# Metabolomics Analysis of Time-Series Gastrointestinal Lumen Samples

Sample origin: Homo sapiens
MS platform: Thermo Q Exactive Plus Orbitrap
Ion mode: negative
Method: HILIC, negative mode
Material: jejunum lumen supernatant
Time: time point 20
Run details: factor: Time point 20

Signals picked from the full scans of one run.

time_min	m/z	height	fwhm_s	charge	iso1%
9.05	94.271	6.5e4	11	-	-
9.06	426.124	4.7e5	8	-	-
9.06	371.118	2.8e5	3	1	12
9.06	71.012	1.6e5	1	-	-
9.06	325.113	1.6e5	3	1	14
9.06	65.013	1.3e5	60	-	-
9.06	370.172	7.0e4	3	-	-
9.06	100.932	3.0e5	3	-	-
9.06	685.229	1.3e5	4	1	27
9.06	87.007	1.2e5	3	-	-
9.06	323.097	9.3e4	8	1	11
9.06	131.033	8.1e4	9	-	-
9.07	113.023	2.6e5	4	1	3
9.08	89.023	6.2e5	11	1	4
9.08	143.033	5.1e5	2	1	7
9.08	73.028	4.8e5	3	1	3
9.08	97.028	4.7e5	3	1	7
9.08	96.778	2.9e5	4	-	-
9.08	71.012	2.1e5	3	-	-
9.08	263.076	2.0e5	4	-	-
9.08	83.012	2.0e5	3	-	-
9.08	87.007	1.6e5	1	-	-
9.08	281.087	1.6e5	4	1	7
9.08	119.033	1.6e5	2	-	-
9.08	96.780	1.5e5	4	-	-
9.08	115.038	1.4e5	4	-	-
9.08	221.065	1.3e5	4	-	-
9.08	125.023	1.1e5	4	-	-
9.08	415.108	9.2e4	4	-	-
9.08	85.277	7.7e4	4	-	-
9.08	729.229	7.4e4	4	1	38
9.08	132.866	3.4e5	22	-	-
9.08	705.206	1.6e5	8	-	-
9.08	405.107	1.4e5	9	-	-
9.08	447.134	8.1e4	8	-	-
9.08	427.128	7.2e4	8	-	-
9.08	533.171	7.0e4	9	1	34
9.10	131.045	1.6e5	2	-	-
9.10	332.145	8.8e4	3	-	-
9.11	100.932	2.1e5	18	-	-
9.11	409.095	1.4e5	10	-	-
9.11	496.204	1.3e5	3	1	27
9.12	131.045	3.7e5	1	-	-
9.12	273.120	1.4e5	2	1	12
9.12	584.340	8.2e4	3	1	35
9.12	473.161	4.5e5	3	1	20
9.12	523.088	1.2e5	7	1	18
9.12	102.955	6.8e4	2	-	-
9.13	259.104	7.2e4	3	-	-
9.13	131.045	5.3e5	2	1	4
9.13	149.063	1.8e5	15	1	6
9.13	199.032	8.2e4	3	-	-
9.14	354.177	1.4e5	3	1	17
9.14	267.071	7.8e4	4	-	-
9.15	247.093	6.2e5	2	1	11
9.15	61.987	1.4e5	3	-	-
9.15	232.093	1.1e5	3	1	10
9.16	243.059	1.5e5	2	1	9
9.16	145.060	1.4e5	3	-	-
9.17	259.012	2.0e5	3	1	7
9.17	61.987	1.6e5	1	-	-
9.17	216.098	4.0e5	3	1	9
9.17	276.119	1.3e5	4	1	13
9.17	323.097	1.2e5	3	1	14
9.17	445.072	9.8e4	7	1	19
9.17	558.214	6.7e4	2	1	24
9.18	246.109	5.1e5	3	1	11
9.19	116.927	2.3e5	2	-	-
9.19	258.181	1.9e5	3	1	15
9.19	482.236	1.2e5	3	1	22
9.19	290.070	6.6e4	3	1	14
9.20	61.987	1.7e5	4	-	-
9.21	172.957	1.7e5	12	-	-
9.21	316.947	7.2e4	9	-	-
9.21	116.927	2.6e5	1	-	-
9.21	208.933	1.6e5	10	-	-
9.21	248.960	1.3e5	12	-	-
9.21	115.919	1.1e5	2	-	-
9.21	180.972	7.3e4	15	-	-
9.21	104.952	6.6e4	3	-	-
9.22	564.169	2.6e5	3	1	22
9.22	134.864	2.3e5	96	-	-
9.22	102.955	1.8e5	11	-	-
9.22	210.930	7.0e4	11	-	-
9.23	116.927	2.7e5	2	-	-
9.23	172.829	6.9e4	9	-	-
9.24	233.077	4.9e5	3	1	9
9.24	202.082	3.9e5	3	1	7
9.24	304.114	8.4e4	3	1	12
9.24	229.082	7.1e4	4	-	-
9.25	116.927	2.8e5	3	-	-
9.25	273.070	1.4e5	4	-	-
9.25	170.832	1.3e5	10	-	-
9.25	269.075	1.3e5	3	1	12
9.25	547.198	9.0e4	3	1	24
9.25	115.919	9.1e4	3	-	-
9.25	140.985	6.5e4	6	-	-
9.26	61.987	1.7e5	2	-	-
9.26	353.087	6.8e4	30	-	-
9.26	206.085	1.7e5	4	1	14
9.27	268.085	7.3e4	3	1	15
9.27	333.141	1.1e5	3	1	13
9.27	533.272	6.7e4	3	1	35
9.29	246.109	4.9e5	3	1	11
9.29	185.055	2.5e5	4	1	8
9.29	253.130	2.0e5	3	1	13
9.29	135.048	1.8e5	5	-	-
9.29	225.048	1.6e5	4	1	10
9.30	131.045	2.0e5	3	1	5
9.30	229.043	1.5e5	2	1	8
9.30	115.919	9.3e4	20	-	-
9.31	116.927	2.7e5	1	-	-
9.31	61.987	1.7e5	6	-	-
9.31	162.838	8.6e4	9	-	-
9.31	478.106	8.4e4	2	1	18
9.31	244.166	1.1e5	3	1	12
9.31	160.841	9.4e4	8	-	-
9.31	168.835	8.8e4	10	-	-
9.32	202.082	5.9e5	3	1	8
9.32	274.104	3.4e5	3	1	11
9.32	261.022	1.2e5	14	-	-
9.32	221.059	1.1e5	3	-	-
9.32	539.137	8.7e4	3	1	24
9.34	236.022	1.2e5	5	-	-
9.34	304.114	1.1e5	5	1	11
9.34	361.136	8.5e4	4	1	15
9.34	297.069	9.0e4	3	1	13
9.35	189.050	5.0e5	3	1	6
9.35	188.066	3.1e5	2	1	7
9.35	333.141	1.1e5	3	1	15
9.36	116.927	2.8e5	4	-	-
9.36	289.115	2.0e5	3	1	11
9.36	134.041	2.0e5	2	-	-
9.36	131.033	7.0e4	8	-	-
9.37	101.023	1.1e5	12	-	-
9.37	341.108	3.8e5	3	1	13
9.37	409.095	1.0e5	3	1	15
9.38	61.987	1.6e5	11	-	-
9.38	290.099	7.4e4	5	-	-
9.38	105.018	6.8e4	11	-	-
9.39	91.058	3.2e5	3	-	-
9.39	161.055	2.8e5	1	-	-
9.39	88.039	6.5e4	2	-	-
9.41	202.082	5.5e5	2	1	7
9.41	131.045	1.7e5	1	1	6
9.41	100.932	1.4e5	1	-	-
9.41	229.043	1.1e5	3	-	-
9.41	319.094	8.1e4	3	1	14
9.41	332.109	6.7e4	4	1	16
9.42	275.976	1.5e5	13	-	-
9.42	306.130	6.4e4	3	-	-
9.43	193.006	9.7e4	14	-	-
9.44	116.927	2.5e5	3	-	-
9.44	225.017	2.0e5	15	-	-
9.44	203.035	1.8e5	14	1	8
9.44	134.041	4.4e5	11	-	-
9.44	91.058	4.4e5	4	-	-
9.44	293.087	3.0e5	12	1	10
9.44	315.069	7.1e4	12	-	-
9.44	303.130	1.6e5	3	1	15
9.44	245.088	7.4e4	3	-	-
9.45	273.120	4.2e5	2	1	12
9.46	132.866	2.4e5	8	-	-
9.46	261.072	1.9e5	4	1	10
9.46	75.007	8.9e4	3	-	-
9.46	244.166	7.6e4	3	-	-
9.47	387.113	6.0e5	3	1	14
9.47	341.108	4.4e5	2	1	13
9.47	262.104	3.6e5	3	1	9
9.47	477.164	2.3e5	3	1	21
9.47	225.098	1.3e5	3	1	11
9.47	455.101	1.0e5	2	1	17
9.47	404.103	7.9e4	2	1	15
9.48	116.927	2.3e5	2	-	-
9.48	319.125	2.3e5	3	1	12
9.49	100.932	1.3e5	4	-	-
9.49	221.902	7.1e4	21	-	-
9.49	293.005	6.4e4	14	-	-
9.50	116.927	2.4e5	7	-	-
9.50	333.141	8.1e4	3	1	13
9.51	334.125	1.0e5	3	1	15
9.51	377.130	9.4e4	3	1	15
9.51	255.059	8.0e4	3	-	-
9.51	246.072	2.3e5	3	1	10
9.51	317.109	1.2e5	2	1	12
9.52	289.115	1.7e5	3	1	11
9.53	245.088	1.2e5	3	1	7
9.53	349.105	7.0e4	2	-	-
9.53	215.066	1.3e5	3	1	10
9.53	259.054	9.3e4	2	-	-
9.54	100.932	1.3e5	7	-	-
9.54	132.866	2.4e5	4	-	-
9.54	75.007	8.3e4	1	-	-
9.55	259.104	6.2e5	3	1	10
9.56	420.173	9.7e4	3	1	17
9.56	580.164	1.2e5	3	1	21
9.56	544.187	6.9e4	3	1	21
9.56	112.984	6.1e5	8	-	-
9.56	590.193	6.6e4	4	1	27
9.57	292.114	1.7e5	2	1	11
9.57	290.099	1.4e5	4	1	13
9.57	334.125	8.2e4	2	1	17
9.58	131.081	1.2e5	2	-	-
9.58	275.099	1.2e5	4	1	13
9.58	75.007	1.0e5	2	-	-
9.58	91.058	4.2e5	5	-	-
9.58	261.072	1.3e5	3	1	12
9.59	171.040	1.6e5	3	-	-
9.59	138.125	1.3e5	1	-	-
9.59	248.135	1.1e5	6	1	11
9.59	135.054	6.6e4	23	-	-
9.59	89.023	3.3e5	9	-	-
9.59	333.058	1.9e5	2	-	-
9.59	135.019	6.4e4	12	-	-
9.60	255.109	5.3e5	3	1	11
9.60	179.141	2.9e5	3	-	-
9.60	347.215	2.3e5	3	1	14
9.60	174.100	1.5e5	3	-	-
9.60	354.259	1.1e5	3	1	13
9.60	156.076	8.8e4	4	-	-
9.60	376.241	8.1e4	3	-	-
9.61	260.088	3.2e5	3	1	10
9.61	369.197	1.6e5	3	1	13
9.61	521.326	1.2e5	3	1	23
9.61	528.370	9.3e4	3	1	26
9.62	349.135	9.2e4	3	-	-
9.62	387.113	2.1e5	3	1	14
9.62	341.108	1.0e5	2	1	13
9.62	501.209	8.0e4	3	1	29
9.63	241.091	3.7e5	7	1	10
9.63	242.150	1.2e5	8	-	-
9.63	116.927	1.2e5	3	-	-
9.63	377.085	8.6e4	7	-	-
9.63	331.142	7.7e4	5	-	-
9.63	496.177	7.1e4	3	1	19
9.63	135.028	7.9e4	4	-	-
9.63	135.077	6.7e4	5	-	-
9.65	285.131	8.5e4	3	1	13
9.66	245.088	5.4e5	3	1	10
9.66	333.104	1.6e5	3	1	12
9.66	305.109	1.0e5	5	-	-
9.66	65.013	9.7e4	35	-	-
9.66	303.094	8.1e4	4	1	15
9.67	91.058	5.4e5	8	-	-
9.67	134.041	5.1e5	3	-	-
9.67	248.088	5.0e5	2	1	9
9.67	211.082	2.4e5	3	1	14
9.67	96.968	1.2e5	13	-	-
9.67	635.191	1.0e5	2	1	28
9.67	160.090	8.7e4	8	-	-
9.67	117.015	8.5e4	23	-	-
9.67	105.018	7.9e4	8	-	-
9.67	155.058	7.0e4	4	1	10
9.68	179.055	4.8e5	27	1	8
9.68	332.031	4.5e5	3	1	17
9.68	213.084	4.0e5	4	1	8
9.68	146.100	3.2e5	3	1	6
9.68	319.125	1.9e5	2	1	15
9.68	227.080	1.3e5	10	-	-
9.68	100.932	1.2e5	12	-	-
9.68	222.049	1.1e5	10	-	-
9.68	340.081	1.0e5	3	1	20
9.68	221.135	9.6e4	3	-	-
9.68	116.024	9.2e4	17	-	-
9.68	281.072	8.8e4	4	-	-
9.68	319.062	7.4e4	4	-	-
9.69	334.125	2.9e5	3	1	16
9.69	376.146	2.5e5	2	1	15
9.69	203.035	1.1e5	10	-	-
9.69	346.136	6.7e4	3	-	-
9.69	96.968	1.2e5	1	-	-
9.70	393.162	7.8e4	3	1	24
9.70	362.874	7.2e4	12	-	-
9.70	89.023	3.9e5	27	-	-
9.71	275.099	3.6e5	2	1	11
9.71	320.109	2.5e5	2	1	13
9.71	132.866	1.8e5	5	-	-
9.72	96.968	1.1e5	13	-	-
9.72	75.007	1.1e5	9	-	-
9.72	133.094	5.3e5	2	1	6
9.72	320.028	7.0e4	3	1	20
9.73	283.104	2.9e5	3	1	11
9.73	258.038	1.7e5	2	1	10
9.73	201.081	1.1e5	4	-	-
9.74	116.927	2.0e5	9	-	-
9.74	404.141	1.8e5	2	1	16
9.74	338.084	1.4e5	3	1	12
9.74	225.017	1.1e5	9	-	-
9.74	208.933	8.7e4	8	-	-
9.74	132.866	2.2e5	2	-	-
9.74	201.050	2.1e5	3	1	9
9.74	219.061	1.7e5	3	1	10
9.74	137.052	7.2e4	2	-	-
9.75	255.109	2.3e5	3	-	-
9.75	319.125	1.2e5	2	1	14
9.75	61.987	1.6e5	11	-	-
9.75	135.028	1.5e5	5	-	-
9.75	75.007	9.9e4	21	-	-
9.75	116.024	7.4e4	3	-	-
9.77	278.098	8.9e4	2	1	12
9.77	282.120	1.1e5	3	1	10
9.77	356.157	1.1e5	3	1	13
9.78	216.134	1.6e5	2	1	11
9.78	333.104	6.8e4	3	1	11
9.79	241.093	3.2e5	3	1	10
9.79	347.120	6.7e4	3	1	14
9.80	632.203	1.8e5	2	1	23
9.82	539.137	4.2e5	3	1	20
9.82	549.166	3.0e5	3	1	21
9.82	503.161	2.9e5	3	1	21
9.82	246.072	7.7e4	2	1	8
9.82	246.145	2.0e5	3	1	11
9.82	146.922	2.2e5	2	-	-
9.82	211.083	1.8e5	3	-	-
9.82	61.987	1.2e5	2	-	-
9.84	102.932	8.9e4	2	-	-
9.84	102.955	7.4e4	4	-	-
9.85	192.928	3.1e5	6	-	-
9.85	90.932	1.8e5	5	-	-
9.85	146.922	3.0e5	4	-	-
9.85	282.120	1.3e5	4	1	14
9.85	148.917	1.2e5	5	-	-
9.85	148.938	7.0e4	6	-	-
9.85	102.932	9.1e4	1	-	-
9.85	260.915	7.0e4	8	-	-
9.86	194.923	1.2e5	6	-	-
9.87	116.927	1.6e5	35	-	-
9.88	463.178	9.0e4	2	1	20
9.89	202.119	3.2e5	3	1	8
9.90	132.029	1.2e5	2	-	-
9.90	241.093	2.6e5	3	1	11
9.91	268.104	1.1e5	4	1	12
9.92	61.987	1.2e5	1	-	-
9.93	274.140	1.6e5	3	1	14
9.93	132.029	1.2e5	2	-	-
9.94	61.987	1.2e5	2	-	-
9.95	132.029	1.1e5	1	-	-
9.96	162.838	1.5e5	6	-	-
9.96	232.129	1.8e5	3	-	-
9.97	96.959	8.1e4	11	-	-
9.98	162.838	1.9e5	2	1	5
9.99	102.955	1.3e5	11	-	-
9.99	132.029	1.1e5	2	-	-
9.99	135.028	1.4e5	2	-	-
9.99	242.943	7.2e4	10	-	-
10.00	61.987	1.2e5	2	-	-
10.00	260.124	9.0e4	4	1	13
10.01	96.959	9.7e4	2	-	-
10.01	460.179	9.0e4	2	1	18
10.01	259.140	6.4e4	4	1	13
10.01	132.866	2.6e5	18	-	-
10.01	162.838	2.1e5	5	-	-
10.01	96.968	9.1e4	3	-	-
10.01	61.987	1.3e5	8	-	-
10.02	191.055	5.9e5	13	-	-
10.02	159.092	2.0e5	2	-	-
10.03	265.023	9.4e4	3	-	-
10.04	243.041	4.4e5	3	1	6
10.04	260.998	1.8e5	2	1	7
10.04	195.050	1.3e5	12	1	8
10.05	308.098	2.1e5	27	-	-
10.05	132.029	1.5e5	2	-	-
10.05	120.011	8.5e4	2	-	-
10.05	358.965	7.4e4	3	-	-
10.06	135.028	2.1e5	4	1	6
10.06	406.065	2.6e5	2	1	12
10.06	237.887	2.2e5	2	-	-
10.06	196.922	1.9e5	2	-	-
10.06	336.983	1.2e5	2	1	5
10.06	164.946	8.3e4	3	-	-
10.06	174.936	3.0e5	2	-	-
10.06	191.018	2.4e5	3	1	8
10.06	336.858	1.6e5	2	-	-
10.06	196.884	8.2e4	2	-	-
10.06	218.904	7.6e4	2	-	-
10.06	291.002	6.9e4	2	-	-
10.07	186.928	9.0e4	3	-	-
10.08	340.063	1.4e5	3	1	11
10.08	158.977	2.8e5	1	-	-
10.10	162.838	4.0e5	2	-	-
10.10	126.879	2.9e5	1	-	-
10.10	114.987	1.5e5	1	-	-
10.10	164.934	7.6e4	3	1	12
10.11	75.007	6.7e4	2	-	-
10.11	173.925	7.7e4	6	-	-
10.12	114.987	5.1e5	2	1	3
10.12	386.938	3.2e5	2	-	-
10.12	148.948	2.3e5	6	1	14
10.12	387.939	1.5e5	2	-	-
10.12	388.935	1.4e5	2	1	27
10.12	294.879	1.4e5	3	-	-
10.12	340.945	9.4e4	5	1	29
10.12	116.024	7.9e4	21	-	-
10.12	100.932	7.6e4	5	-	-
10.12	266.924	6.9e4	3	1	16
10.12	276.953	6.9e4	2	-	-
10.12	293.882	6.8e4	3	-	-
10.12	500.918	6.7e4	2	-	-
10.12	115.988	6.5e4	2	-	-
10.13	322.940	2.1e5	5	1	32
